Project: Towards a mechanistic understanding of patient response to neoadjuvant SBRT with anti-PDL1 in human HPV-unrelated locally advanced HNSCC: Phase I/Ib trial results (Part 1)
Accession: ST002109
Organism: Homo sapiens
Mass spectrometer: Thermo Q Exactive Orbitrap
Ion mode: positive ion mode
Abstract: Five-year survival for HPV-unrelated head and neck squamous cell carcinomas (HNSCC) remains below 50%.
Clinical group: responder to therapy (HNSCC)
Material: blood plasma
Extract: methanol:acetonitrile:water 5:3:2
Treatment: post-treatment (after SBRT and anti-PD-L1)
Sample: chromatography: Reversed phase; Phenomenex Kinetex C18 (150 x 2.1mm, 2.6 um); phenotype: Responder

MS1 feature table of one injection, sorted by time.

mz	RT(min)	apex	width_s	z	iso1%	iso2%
138.091	0.93	3.6e4	11	-	-	-
103.087	0.93	3.4e4	4	-	-	-
71.050	0.93	2.8e4	2	-	-	-
287.980	0.94	3.2e5	10	1	12	17
269.088	0.94	1.5e5	10	-	-	-
111.056	0.94	1.5e5	67	-	-	-
276.986	0.94	1.3e5	7	-	-	-
87.045	0.94	1.1e5	55	-	-	-
281.008	0.94	8.1e4	7	-	-	-
235.003	0.94	8.0e4	9	-	-	-
127.076	0.94	7.3e4	42	-	-	-
313.034	0.94	6.1e4	6	-	-	-
291.070	0.94	5.5e4	4	-	-	-
177.534	0.94	4.8e4	8	-	-	-
329.006	0.94	4.7e4	9	-	-	-
224.128	0.94	4.4e4	11	-	-	-
243.986	0.94	3.8e4	6	-	-	-
318.013	0.94	3.7e4	7	-	-	-
188.128	0.94	3.4e4	4	-	-	-
159.102	0.94	3.1e4	2	-	-	-
88.113	0.94	2.8e4	6	-	-	-
150.091	0.94	2.7e4	2	-	-	-
113.108	0.94	2.6e4	5	-	-	-
157.021	0.94	3.0e5	8	-	-	-
97.065	0.94	2.9e4	39	-	-	-
130.077	0.94	2.4e4	4	-	-	-
238.001	0.95	3.4e4	4	-	-	-
172.206	0.95	3.1e4	3	-	-	-
307.024	0.96	3.8e4	8	-	-	-
116.002	0.96	3.5e4	42	-	-	-
333.012	0.96	3.5e4	3	-	-	-
166.050	0.96	3.0e4	14	-	-	-
137.071	0.96	2.5e4	2	-	-	-
89.072	0.96	2.4e4	7	-	-	-
745.871	0.97	5.8e4	7	-	-	-
133.097	0.97	2.5e4	6	-	-	-
226.084	0.97	6.3e4	10	-	-	-
262.038	0.97	6.2e4	7	-	-	-
129.091	0.97	2.7e4	5	-	-	-
134.018	0.98	3.8e4	7	-	-	-
174.128	0.98	2.6e4	7	-	-	-
227.164	0.99	3.1e4	15	-	-	-
315.079	1.00	3.3e5	8	1	12	-
153.066	1.00	1.9e5	13	-	-	-
594.157	1.00	3.1e4	13	-	-	-
218.139	1.00	1.5e5	9	-	-	-
181.026	1.00	1.0e5	12	-	-	-
335.977	1.00	4.4e4	12	-	-	-
158.117	1.00	3.2e4	27	-	-	-
359.028	1.00	3.1e4	2	-	-	-
188.092	1.00	2.6e4	7	-	-	-
197.117	1.00	2.6e4	3	-	-	-
130.159	1.00	2.5e4	2	-	-	-
193.122	1.01	2.3e4	7	-	-	-
258.980	1.02	2.4e4	7	-	-	-
116.053	1.04	7.5e4	22	-	-	-
94.066	1.04	3.7e4	11	-	-	-
85.066	1.04	4.6e4	51	-	-	-
97.040	1.04	4.1e4	43	-	-	-
187.057	1.04	3.1e4	4	-	-	-
253.216	1.04	2.9e4	13	-	-	-
237.221	1.04	2.8e4	11	-	-	-
196.097	1.04	2.6e4	4	-	-	-
115.070	1.04	2.6e4	5	-	-	-
595.135	1.04	2.5e4	4	-	-	-
159.102	1.04	2.4e4	4	-	-	-
100.510	1.04	2.3e4	3	-	-	-
88.113	1.04	2.2e4	3	-	-	-
201.037	1.06	7.0e4	4	-	-	-
224.113	1.06	3.9e4	3	-	-	-
779.855	1.06	3.6e4	9	-	-	-
107.086	1.06	2.2e4	4	-	-	-
172.169	1.08	2.8e4	9	-	-	-
229.032	1.08	7.1e4	6	-	-	-
224.076	1.08	6.5e4	7	-	-	-
94.547	1.08	3.7e4	22	-	-	-
109.023	1.08	3.7e4	29	-	-	-
207.050	1.08	3.4e4	3	-	-	-
113.096	1.08	2.7e4	8	-	-	-
227.022	1.08	2.7e4	6	-	-	-
149.023	1.09	3.6e5	69	-	-	-
167.055	1.09	2.6e5	56	-	-	-
225.060	1.09	1.3e5	64	-	-	-
149.045	1.09	1.3e5	57	-	-	-
324.217	1.09	9.3e4	9	-	-	-
84.960	1.09	5.8e4	37	-	-	-
100.025	1.09	5.6e4	42	-	-	-
153.998	1.09	5.0e4	18	-	-	-
381.986	1.09	4.6e4	17	-	-	-
189.039	1.09	3.5e4	2	-	-	-
146.060	1.09	3.3e4	9	-	-	-
188.128	1.09	3.1e4	17	-	-	-
161.044	1.09	3.0e4	2	-	-	-
165.091	1.09	2.8e4	9	-	-	-
168.055	1.09	2.8e4	6	-	-	-
244.154	1.09	2.8e4	2	-	-	-
160.043	1.09	2.8e4	7	-	-	-
263.149	1.09	2.4e4	4	-	-	-
667.176	1.10	3.4e4	33	-	-	-
111.969	1.10	3.2e4	33	-	-	-
